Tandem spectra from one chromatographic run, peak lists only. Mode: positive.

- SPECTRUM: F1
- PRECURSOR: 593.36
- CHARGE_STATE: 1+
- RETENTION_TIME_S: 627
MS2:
[220.9715, 6]|[504.1317, 5]|[511.8709, 6]|[530.1550, 6]|[531.3250, 11]|[547.2499, 10]|[548.1617, 20]|[549.1300, 15]|[557.0311, 16]|[558.1643, 6]|
[574.3209, 8]|[575.1930, 100]|[576.1034, 45]|[584.5393, 7]
END

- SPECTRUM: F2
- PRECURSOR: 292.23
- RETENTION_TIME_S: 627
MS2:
[166.0974, 100]|[246.1251, 4]|[248.1573, 6]|[274.0847, 17]|[275.1066, 4]|[292.2269, 20]
END

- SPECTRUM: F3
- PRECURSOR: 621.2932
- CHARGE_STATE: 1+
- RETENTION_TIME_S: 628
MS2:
[245.1751, 6]|[301.1882, 6]|[303.1817, 6]|[304.0589, 9]|[426.1787, 31]|[500.2838, 16]|[549.2844, 6]|[559.2888, 13]|[560.2279, 11]|[577.2742, 9]|
[585.2084, 14]|[602.2328, 5]|[603.1868, 100]|[604.1354, 22]
END

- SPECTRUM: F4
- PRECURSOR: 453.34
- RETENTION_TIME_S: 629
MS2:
[322.2496, 16]|[407.1293, 4]|[410.2965, 3]|[417.2400, 3]|[435.2653, 100]|[436.1927, 11]
END

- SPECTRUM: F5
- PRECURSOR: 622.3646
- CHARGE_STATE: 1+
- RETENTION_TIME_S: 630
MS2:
[323.0344, 3]|[426.2946, 5]|[499.4924, 3]|[561.1726, 4]|[578.1962, 8]|[586.2072, 8]|[587.1229, 11]|[603.4814, 4]|[604.2582, 41]|[605.1269, 100]|
[613.2548, 4]|[613.9462, 4]
END

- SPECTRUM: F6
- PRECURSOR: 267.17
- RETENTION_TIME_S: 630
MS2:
[126.9646, 64]|[182.9931, 3]|[206.0491, 5]|[207.0995, 4]|[221.1264, 17]|[223.2046, 4]|[225.0787, 4]|[231.0461, 5]|[239.1000, 5]|[249.1421, 100]|
[250.2116, 7]
END

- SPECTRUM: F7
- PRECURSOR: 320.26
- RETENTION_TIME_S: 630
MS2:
[119.0854, 4]|[121.0615, 10]|[149.0992, 6]|[189.1470, 4]|[192.2065, 7]|[258.1617, 5]|[260.1585, 5]|[274.1847, 15]|[276.2331, 16]|[284.1805, 6]|
[288.1525, 7]|[292.0461, 6]|[302.1135, 100]|[302.9886, 9]
END

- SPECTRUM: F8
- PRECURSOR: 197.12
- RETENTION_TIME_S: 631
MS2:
[106.9683, 3]|[135.0273, 51]|[155.0544, 3]|[161.0279, 12]|[178.9878, 100]
END

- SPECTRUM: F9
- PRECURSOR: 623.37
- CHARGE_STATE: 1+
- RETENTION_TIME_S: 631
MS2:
[561.2629, 6]|[579.3508, 7]|[580.2096, 4]|[587.2007, 11]|[588.1829, 8]|[605.1279, 65]|[606.0723, 100]|[613.8188, 5]|[614.3431, 3]
END

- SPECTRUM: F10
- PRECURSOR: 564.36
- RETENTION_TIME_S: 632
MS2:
[501.0527, 5]|[502.3392, 6]|[503.3210, 8]|[517.9242, 4]|[519.1348, 8]|[519.7471, 5]|[520.2520, 16]|[521.3834, 4]|[528.0544, 17]|[529.0924, 15]|
[532.1926, 6]|[546.1920, 97]|[547.1738, 100]|[548.4568, 4]
END

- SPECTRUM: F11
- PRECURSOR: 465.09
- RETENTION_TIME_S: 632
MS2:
[301.1539, 5]|[319.1589, 16]|[337.1597, 6]|[403.2490, 3]|[418.2462, 3]|[419.1271, 5]|[420.2231, 5]|[421.1706, 5]|[428.3233, 4]|[429.1015, 12]|
[446.2776, 34]|[447.1138, 100]|[448.1379, 7]
END

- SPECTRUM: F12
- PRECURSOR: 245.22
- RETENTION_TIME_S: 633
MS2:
[128.0510, 5]|[160.0749, 27]|[217.1203, 3]|[227.0239, 15]|[228.1913, 100]
END

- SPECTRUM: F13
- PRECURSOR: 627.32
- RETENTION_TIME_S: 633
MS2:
[569.3362, 100]|[570.3234, 18]|[583.2346, 6]|[591.0980, 7]|[609.1292, 24]|[610.1581, 9]
END

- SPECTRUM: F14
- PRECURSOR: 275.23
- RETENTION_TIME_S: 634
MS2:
[127.9930, 21]|[160.0538, 100]|[215.2699, 4]|[229.1336, 10]|[231.1526, 8]|[247.0849, 6]|[257.0667, 66]|[258.1192, 14]
END

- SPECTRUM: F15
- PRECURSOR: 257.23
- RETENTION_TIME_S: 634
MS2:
[115.0087, 5]|[197.1548, 19]|[198.1902, 15]|[214.0512, 4]|[215.1195, 5]|[238.9858, 7]|[240.2053, 100]
END

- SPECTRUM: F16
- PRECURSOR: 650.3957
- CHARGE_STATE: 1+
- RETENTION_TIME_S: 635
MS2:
[587.3753, 9]|[588.2067, 11]|[596.3094, 7]|[596.9910, 11]|[605.2191, 57]|[606.1605, 30]|[607.1541, 10]|[614.1340, 21]|[614.8658, 11]|[617.8775, 13]|
[632.1749, 100]|[633.1398, 44]|[634.1578, 9]|[640.8150, 8]
END

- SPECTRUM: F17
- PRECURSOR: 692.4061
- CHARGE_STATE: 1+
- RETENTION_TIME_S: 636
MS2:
[393.2871, 5]|[539.4048, 5]|[612.2972, 4]|[628.4769, 5]|[630.1278, 4]|[631.0354, 5]|[638.0623, 5]|[648.3125, 16]|[649.3082, 4]|[656.0523, 7]|
[656.9945, 10]|[673.3297, 6]|[674.2024, 68]|[675.2438, 100]
END

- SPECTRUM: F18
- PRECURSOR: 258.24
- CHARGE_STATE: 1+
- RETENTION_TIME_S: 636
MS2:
[113.9669, 3]|[115.0148, 5]|[197.1771, 18]|[198.2012, 17]|[199.1629, 3]|[215.1389, 4]|[240.1723, 100]|[241.1445, 30]
END

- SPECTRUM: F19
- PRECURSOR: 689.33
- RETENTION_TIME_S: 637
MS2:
[609.2115, 8]|[626.2153, 10]|[643.2466, 8]|[644.2025, 8]|[645.3083, 15]|[649.5643, 6]|[652.3380, 15]|[653.1459, 19]|[657.0703, 8]|[662.2906, 6]|
[670.3467, 51]|[671.2460, 100]|[672.2576, 31]|[679.9475, 10]
END

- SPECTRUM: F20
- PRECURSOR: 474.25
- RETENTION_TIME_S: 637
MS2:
[411.0500, 7]|[412.2532, 9]|[413.2455, 5]|[428.1997, 10]|[429.2388, 13]|[430.2114, 15]|[437.4064, 6]|[438.2527, 13]|[439.1502, 13]|[442.3973, 5]|
[455.1850, 23]|[456.2070, 100]|[457.1427, 49]|[464.9693, 8]
END

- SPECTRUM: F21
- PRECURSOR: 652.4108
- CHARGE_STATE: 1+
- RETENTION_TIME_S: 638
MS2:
[526.1801, 5]|[591.2990, 6]|[609.1944, 6]|[617.2022, 8]|[618.1371, 4]|[635.1533, 100]|[636.2001, 91]
END

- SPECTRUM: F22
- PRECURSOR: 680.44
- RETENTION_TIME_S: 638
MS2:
[308.9827, 6]|[353.1838, 5]|[396.9791, 5]|[547.2927, 5]|[635.1923, 100]|[635.8304, 6]|[636.3874, 20]|[644.2139, 16]|[645.0738, 9]|[648.3730, 4]|
[661.9898, 68]|[662.6105, 16]|[663.2065, 27]|[671.0709, 6]
END

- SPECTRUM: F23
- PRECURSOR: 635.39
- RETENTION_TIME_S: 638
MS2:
[265.1958, 7]|[309.0325, 9]|[353.1294, 8]|[547.2628, 8]|[555.1935, 7]|[573.4127, 8]|[581.1255, 6]|[589.1823, 9]|[591.2172, 26]|[592.4071, 7]|
[599.2029, 18]|[617.2104, 100]|[618.1435, 34]|[626.5109, 5]
END

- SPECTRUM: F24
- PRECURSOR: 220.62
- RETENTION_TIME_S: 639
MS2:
[159.9393, 7]|[162.1476, 6]|[164.1274, 7]|[174.0153, 19]|[175.0927, 14]|[176.0318, 8]|[177.1334, 10]|[178.0855, 14]|[179.0077, 11]|[192.0475, 17]|
[192.9994, 16]|[201.9923, 100]|[202.9816, 61]|[204.0256, 9]
END

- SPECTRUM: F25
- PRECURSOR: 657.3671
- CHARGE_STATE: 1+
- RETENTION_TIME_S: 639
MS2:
[595.2915, 8]|[599.4355, 5]|[611.1014, 5]|[613.3490, 18]|[621.1663, 14]|[622.0439, 8]|[624.9949, 5]|[638.5200, 14]|[639.2881, 100]|[640.2822, 16]|
[647.8751, 5]
END

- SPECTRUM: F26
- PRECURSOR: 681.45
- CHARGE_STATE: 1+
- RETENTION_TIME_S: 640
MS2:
[265.1610, 4]|[309.0842, 4]|[353.2209, 5]|[397.0815, 3]|[591.2866, 5]|[635.2109, 100]|[636.1956, 32]|[663.1157, 16]|[664.2391, 6]
END

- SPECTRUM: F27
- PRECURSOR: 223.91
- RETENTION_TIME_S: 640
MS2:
[153.0397, 5]|[163.0100, 22]|[164.0320, 12]|[164.8823, 11]|[167.1120, 4]|[176.9786, 17]|[178.0525, 11]|[178.9852, 8]|[181.0192, 6]|[181.9671, 7]|
[194.9916, 11]|[204.9925, 70]|[206.0116, 100]|[206.8754, 7]
END

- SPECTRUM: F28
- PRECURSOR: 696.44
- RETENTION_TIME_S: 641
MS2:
[565.2009, 4]|[616.4080, 6]|[634.1686, 5]|[635.2106, 82]|[642.4869, 4]|[652.1541, 20]|[653.1190, 5]|[659.7362, 4]|[660.2516, 11]|[661.0559, 7]|
[664.4144, 6]|[678.0873, 100]|[678.6659, 13]|[679.3276, 20]
END

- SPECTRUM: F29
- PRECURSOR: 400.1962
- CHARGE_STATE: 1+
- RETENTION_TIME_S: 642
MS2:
[204.1107, 3]|[248.1639, 3]|[266.0117, 10]|[320.1610, 11]|[338.1239, 43]|[346.2133, 4]|[354.1520, 3]|[356.1564, 15]|[364.1964, 23]|[382.1472, 100]|
[383.0660, 11]
END

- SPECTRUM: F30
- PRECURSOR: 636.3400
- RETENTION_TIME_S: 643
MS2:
[221.0168, 11]|[234.9145, 14]|[265.0853, 13]|[278.9747, 14]|[308.9773, 10]|[322.9498, 16]|[353.0461, 10]|[547.2531, 9]|[573.0522, 30]|[591.1605, 23]|
[592.2200, 15]|[617.2720, 9]|[618.2350, 46]|[619.1264, 100]
END

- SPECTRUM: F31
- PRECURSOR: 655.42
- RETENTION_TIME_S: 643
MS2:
[593.1677, 6]|[611.1692, 7]|[618.8680, 4]|[619.4075, 5]|[620.1610, 4]|[623.2722, 4]|[636.5065, 7]|[637.2598, 100]|[638.2745, 44]|[645.6414, 3]
END

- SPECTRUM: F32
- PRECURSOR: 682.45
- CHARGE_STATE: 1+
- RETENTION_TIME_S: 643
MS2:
[266.1024, 4]|[354.0877, 4]|[602.2691, 4]|[618.3376, 4]|[620.1981, 6]|[635.1665, 8]|[635.7578, 4]|[636.2678, 100]|[637.1896, 25]|[638.3449, 11]|
[646.2118, 3]|[664.1652, 39]|[664.9642, 22]|[672.9445, 7]
END

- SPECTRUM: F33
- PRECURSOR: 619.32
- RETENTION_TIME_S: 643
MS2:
[322.9498, 5]|[530.1074, 5]|[573.1276, 14]|[575.2266, 17]|[576.1272, 5]|[582.8994, 5]|[583.4350, 16]|[584.2589, 8]|[587.2615, 11]|[589.0054, 5]|
[600.2805, 7]|[601.1165, 100]|[602.1408, 24]|[610.0098, 8]
END

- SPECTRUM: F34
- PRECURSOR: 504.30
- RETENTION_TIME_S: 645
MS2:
[376.4203, 18]|[377.3877, 5]|[442.3534, 9]|[444.1924, 5]|[458.1921, 8]|[459.2073, 7]|[460.1250, 17]|[468.1194, 20]|[469.0220, 10]|[477.3928, 4]|
[486.1543, 100]|[487.1354, 99]|[495.0857, 6]|[495.8139, 9]
END

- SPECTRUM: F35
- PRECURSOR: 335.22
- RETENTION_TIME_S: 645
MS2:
[271.1122, 5]|[273.1415, 4]|[275.0800, 6]|[289.1603, 11]|[290.1012, 5]|[291.1149, 10]|[292.1700, 4]|[299.1260, 11]|[302.9833, 3]|[307.0164, 6]|
[317.0811, 100]|[318.1597, 12]|[325.8340, 5]
END

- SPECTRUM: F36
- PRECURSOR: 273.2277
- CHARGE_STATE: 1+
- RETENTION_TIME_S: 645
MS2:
[128.0268, 100]|[182.1477, 14]|[214.0681, 51]|[224.1381, 8]|[227.0752, 10]|[228.0689, 4]|[229.1047, 10]|[231.0039, 7]|[237.1594, 9]|[245.0579, 13]|
[255.1769, 78]|[256.1481, 20]
END

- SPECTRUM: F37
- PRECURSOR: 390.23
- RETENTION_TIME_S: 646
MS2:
[202.0865, 4]|[220.1181, 28]|[328.1430, 10]|[330.1650, 12]|[344.1870, 5]|[346.2539, 100]|[347.1844, 5]|[354.1141, 6]|[372.1867, 58]|[373.1391, 6]
END

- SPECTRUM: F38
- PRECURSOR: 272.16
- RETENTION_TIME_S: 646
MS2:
[159.9505, 4]|[212.0600, 5]|[226.1457, 6]|[228.0996, 4]|[236.0908, 18]|[244.1543, 7]|[254.1177, 100]|[255.0008, 7]
END

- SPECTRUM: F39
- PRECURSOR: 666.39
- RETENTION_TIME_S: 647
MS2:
[279.1265, 4]|[367.0669, 5]|[411.0139, 3]|[604.3439, 4]|[605.0609, 4]|[622.1798, 11]|[623.2075, 4]|[630.1118, 7]|[630.7738, 3]|[631.3229, 11]|
[648.3101, 42]|[649.1822, 100]|[656.7441, 4]
END

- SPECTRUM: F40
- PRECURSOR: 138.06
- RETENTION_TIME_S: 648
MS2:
[68.9825, 6]|[80.9551, 13]|[94.9926, 5]|[95.8872, 85]|[96.8794, 43]|[110.1345, 17]|[119.9720, 100]|[121.0235, 14]|[123.0850, 4]
END

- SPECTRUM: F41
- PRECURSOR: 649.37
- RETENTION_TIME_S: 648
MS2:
[323.0441, 4]|[546.2681, 4]|[587.2850, 9]|[589.1819, 5]|[595.2477, 5]|[603.1997, 7]|[605.2525, 28]|[606.2000, 4]|[613.0782, 14]|[613.9042, 9]|
[617.5653, 5]|[631.0985, 100]|[632.0952, 27]|[639.8245, 8]
END

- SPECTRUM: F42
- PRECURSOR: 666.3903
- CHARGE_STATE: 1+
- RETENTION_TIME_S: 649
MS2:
[586.3733, 5]|[605.2236, 5]|[606.0806, 5]|[623.3099, 12]|[624.3167, 5]|[631.1588, 15]|[632.1437, 9]|[635.3508, 4]|[649.1353, 100]|[650.1461, 97]
END

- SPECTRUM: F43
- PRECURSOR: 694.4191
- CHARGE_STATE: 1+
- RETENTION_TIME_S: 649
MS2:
[547.1455, 5]|[603.1028, 6]|[632.2148, 7]|[640.1697, 8]|[647.9999, 6]|[649.1287, 54]|[649.8150, 5]|[650.3538, 13]|[658.1177, 17]|[676.2438, 100]|
[677.2390, 29]|[682.4633, 6]|[684.8209, 15]|[685.4388, 8]
END

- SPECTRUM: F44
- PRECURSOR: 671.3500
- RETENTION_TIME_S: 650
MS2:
[613.3607, 100]|[614.3097, 25]|[627.3198, 8]|[635.2078, 6]|[636.1553, 4]|[653.2885, 34]|[654.2399, 11]
END

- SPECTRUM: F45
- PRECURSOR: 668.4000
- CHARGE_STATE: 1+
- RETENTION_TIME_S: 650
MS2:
[606.2790, 4]|[606.9015, 5]|[608.3227, 4]|[622.2255, 5]|[623.2441, 7]|[624.2424, 17]|[625.2380, 5]|[632.2797, 20]|[633.0559, 6]|[636.1305, 6]|
[650.2281, 100]|[651.1771, 63]|[651.8513, 4]|[660.0825, 4]
END

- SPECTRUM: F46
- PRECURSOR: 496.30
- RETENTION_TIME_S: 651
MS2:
[208.1272, 29]|[271.0660, 14]|[340.1526, 6]|[422.3628, 6]|[436.1346, 7]|[450.1708, 11]|[452.2751, 21]|[453.4834, 6]|[460.1038, 11]|[461.0652, 7]|
[478.1571, 100]|[479.1090, 33]|[486.9191, 6]|[487.5265, 10]
END

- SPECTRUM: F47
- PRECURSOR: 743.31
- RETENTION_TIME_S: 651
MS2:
[613.2181, 11]|[644.3245, 10]|[680.1082, 10]|[681.3365, 13]|[682.4661, 8]|[689.2247, 10]|[698.4714, 7]|[699.2723, 20]|[707.2721, 42]|[711.5170, 9]|
[724.2214, 18]|[725.1218, 100]|[725.7144, 42]|[726.4623, 7]
END

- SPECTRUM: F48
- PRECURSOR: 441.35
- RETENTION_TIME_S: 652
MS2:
[227.1782, 5]|[379.0543, 11]|[381.1606, 6]|[395.1392, 18]|[396.2231, 8]|[397.2355, 14]|[398.2100, 5]|[405.1370, 26]|[406.2079, 9]|[408.9833, 7]|
[423.1171, 100]|[424.1234, 54]|[431.7345, 8]|[432.4832, 8]
END

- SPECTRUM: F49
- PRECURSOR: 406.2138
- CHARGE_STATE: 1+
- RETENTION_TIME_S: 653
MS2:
[151.9601, 9]|[216.1452, 19]|[244.1670, 9]|[308.1009, 37]|[344.2419, 7]|[352.2961, 11]|[360.2420, 9]|[362.1866, 9]|[370.1264, 9]|[376.2357, 100]|
[377.1153, 14]|[387.3285, 9]|[388.1575, 96]|[389.0936, 11]
END

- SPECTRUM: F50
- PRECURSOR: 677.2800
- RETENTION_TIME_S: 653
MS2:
[597.1949, 5]|[607.7665, 6]|[615.3179, 6]|[623.2698, 7]|[630.1886, 6]|[632.2484, 11]|[633.2284, 17]|[640.3330, 7]|[641.1309, 33]|[645.2598, 10]|
[658.3661, 37]|[659.2536, 100]|[660.2531, 14]|[667.5341, 10]
END

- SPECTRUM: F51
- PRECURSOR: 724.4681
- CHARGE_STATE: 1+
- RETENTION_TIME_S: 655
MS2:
[221.0974, 3]|[265.1792, 3]|[309.1642, 4]|[353.2110, 3]|[591.2634, 5]|[635.2508, 6]|[662.2479, 6]|[679.2470, 100]|[680.4045, 6]|[688.1638, 7]|
[706.1785, 36]|[707.2180, 12]
END

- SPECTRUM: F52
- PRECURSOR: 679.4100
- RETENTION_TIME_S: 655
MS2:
[220.9838, 11]|[264.9278, 7]|[353.0942, 9]|[440.9161, 6]|[591.1807, 19]|[616.6383, 8]|[634.2081, 9]|[635.2667, 23]|[643.0406, 22]|[646.9312, 7]|
[660.1931, 9]|[661.1376, 100]|[662.3571, 18]|[670.2059, 9]
END

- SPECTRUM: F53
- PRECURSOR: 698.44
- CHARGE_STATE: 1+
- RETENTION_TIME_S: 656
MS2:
[637.3098, 3]|[654.2835, 6]|[663.1005, 5]|[680.1943, 56]|[681.2213, 100]
END

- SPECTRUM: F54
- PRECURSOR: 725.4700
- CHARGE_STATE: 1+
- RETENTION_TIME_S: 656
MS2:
[309.0635, 3]|[397.1526, 4]|[591.1613, 6]|[635.2377, 6]|[636.2426, 4]|[679.2491, 100]|[680.2879, 66]|[681.3481, 8]|[689.2040, 10]|[693.0710, 5]|
[703.4365, 3]|[707.1966, 37]|[708.0630, 8]|[716.1364, 6]
END

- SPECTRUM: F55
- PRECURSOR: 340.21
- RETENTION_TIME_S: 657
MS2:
[132.9910, 38]|[154.8634, 24]|[177.0135, 63]|[199.0154, 100]|[221.0084, 88]|[243.0161, 79]|[265.0524, 13]|[294.1546, 13]|[295.1257, 21]|[296.1005, 22]|
[304.0613, 14]|[318.2257, 15]|[322.1512, 93]|[323.0952, 28]
END

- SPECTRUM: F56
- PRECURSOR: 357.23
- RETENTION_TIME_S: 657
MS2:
[297.2153, 5]|[300.0374, 12]|[311.1103, 18]|[312.1881, 11]|[313.0938, 8]|[314.0785, 5]|[321.0586, 14]|[325.1416, 5]|[329.1760, 7]|[338.1739, 12]|
[339.1100, 100]|[340.1806, 85]|[341.1522, 5]|[348.0818, 4]
END

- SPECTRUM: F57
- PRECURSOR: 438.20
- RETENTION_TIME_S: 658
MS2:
[242.1241, 5]|[260.1723, 10]|[340.2701, 22]|[376.2109, 100]|[377.1676, 13]|[394.1961, 3]|[419.2393, 4]|[420.2012, 10]|[421.1655, 3]
END

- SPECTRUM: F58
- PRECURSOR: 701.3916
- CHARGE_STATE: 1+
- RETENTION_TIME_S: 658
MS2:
[640.3598, 10]|[648.2924, 11]|[649.1881, 7]|[656.2292, 6]|[657.2737, 6]|[658.4172, 31]|[666.3332, 17]|[684.1896, 100]|[684.9902, 30]
END

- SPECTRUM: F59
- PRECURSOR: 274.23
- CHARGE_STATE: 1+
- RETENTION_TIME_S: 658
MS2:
[113.9636, 48]|[114.9052, 25]|[161.1003, 6]|[182.0092, 9]|[183.0530, 16]|[214.1542, 31]|[215.1143, 100]|[225.1763, 8]|[228.0807, 10]|[230.2401, 8]|
[232.1835, 5]|[246.1702, 7]|[256.0635, 45]|[257.0535, 15]
END

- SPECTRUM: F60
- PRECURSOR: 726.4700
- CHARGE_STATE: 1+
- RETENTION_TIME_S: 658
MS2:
[646.1945, 9]|[652.2432, 5]|[673.2931, 6]|[679.4730, 7]|[680.3126, 54]|[681.2255, 53]|[682.2509, 21]|[687.2256, 5]|[690.1376, 22]|[690.9583, 11]|
[694.1660, 6]|[708.2052, 100]|[708.9445, 25]|[717.0852, 8]
END

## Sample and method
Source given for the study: Coral reef sea water
Acquired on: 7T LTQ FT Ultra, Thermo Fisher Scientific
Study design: Dissolved organic matter in reef seawater was profiled to test how sponge metabolism changes its composition. Seawater entering (inhalant) and exiting (exhalent) two Caribbean sponge species was compared with off reef seawater.
Treatment: off reef seawater
Method: reverse phase LC, positive ESI, FT-ICR
Material: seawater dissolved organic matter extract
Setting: near-shore hard bottom reef
Title: MetaboLights MTBLS281 - GNPS Sponge exhalent seawater contains a unique chemical profile of dissolved organic matter
MassIVE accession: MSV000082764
